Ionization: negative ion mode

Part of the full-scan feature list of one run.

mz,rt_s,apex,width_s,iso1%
103.921,543,1.1e1,10,-
216.857,543,9.3e0,6,-
368.981,543,8.1e0,3,-
112.979,543,6.1e0,4,-
197.806,543,3.0e0,4,-
647.016,543,1.6e1,6,-
172.832,543,8.7e0,4,-
198.860,543,3.0e0,5,-
438.104,544,8.1e0,4,-
143.866,544,6.3e0,4,-
657.016,544,5.1e0,4,-
186.885,544,3.0e0,5,-
199.855,545,1.1e1,5,-
368.970,545,1.0e1,4,-
151.927,545,4.1e0,4,-
125.875,545,2.8e1,14,-
118.995,545,1.1e1,5,-
630.012,545,6.1e0,4,-
128.929,545,5.1e0,5,-
142.937,545,4.1e0,4,-
556.018,546,1.8e1,3,-
127.870,546,1.6e1,5,-
135.906,547,7.1e0,4,-
117.927,547,3.2e1,13,-
217.863,547,1.2e1,4,-
667.260,547,3.0e0,5,-
531.083,548,3.6e1,5,-
136.893,548,1.4e1,6,-
170.837,548,9.1e0,4,-
648.009,548,9.1e0,4,-
169.873,548,4.1e0,5,-
236.103,550,2.9e1,3,-
135.898,550,1.0e1,8,-
502.106,550,8.1e0,6,-
161.864,550,8.1e0,5,-
113.925,550,5.1e0,5,-
162.983,551,1.1e1,6,-
613.318,552,2.6e1,6,-
101.937,552,1.1e1,6,-
173.876,552,9.8e0,3,-
118.996,552,8.1e0,5,-
170.834,552,6.1e0,6,-
218.862,552,1.3e1,8,-
112.983,553,7.1e0,6,-
216.850,553,5.7e0,6,-
190.881,553,5.1e0,3,-
160.845,554,1.0e1,5,-
803.405,554,7.1e0,3,-
178.977,554,7.1e0,6,-
118.931,554,1.4e1,4,-
614.320,554,1.3e1,5,-
172.868,554,1.3e1,11,-
531.098,555,2.8e1,9,-
103.919,555,1.2e1,6,-
137.009,556,3.4e1,39,-
146.938,556,2.3e1,9,-
125.928,556,2.1e1,10,-
183.011,556,7.5e0,5,-
122.893,556,7.1e0,4,-
174.877,556,1.6e1,5,-
187.852,556,1.0e1,5,-
272.794,556,8.1e0,5,-
141.870,556,7.1e0,6,-
159.866,557,1.1e1,4,-
162.836,557,9.8e0,9,-
511.092,558,1.1e1,5,-
134.989,558,1.2e1,7,-
168.989,559,3.0e0,4,-
178.978,559,8.1e0,4,-
197.817,559,7.2e0,4,-
180.899,560,6.1e0,5,-
473.115,560,4.1e0,4,-
221.158,560,1.0e1,4,-
112.987,560,9.1e0,7,-
676.011,560,8.1e0,6,-
118.992,560,6.1e0,5,-
125.875,561,2.7e1,14,-
556.015,561,1.4e1,6,-
378.770,561,6.7e0,4,-
104.930,561,6.1e0,5,-
187.974,561,5.1e0,6,-
100.933,561,3.5e1,48,-
531.089,562,3.4e1,5,-
159.871,562,1.0e1,4,-
114.934,563,1.6e1,12,-
168.985,563,1.1e1,4,-
123.907,563,7.6e0,4,-
134.986,563,6.8e0,3,-
290.790,563,3.0e0,4,-
103.922,564,1.8e1,18,-
174.872,564,1.3e1,4,-
162.846,564,1.0e1,4,-
236.111,564,1.4e1,7,-
113.928,565,9.1e0,4,-
207.837,565,8.1e0,5,-
178.976,566,6.7e0,5,-
145.933,567,1.5e1,9,-
168.990,567,9.9e0,4,-
141.871,567,9.1e0,8,-
126.930,567,5.1e0,5,-
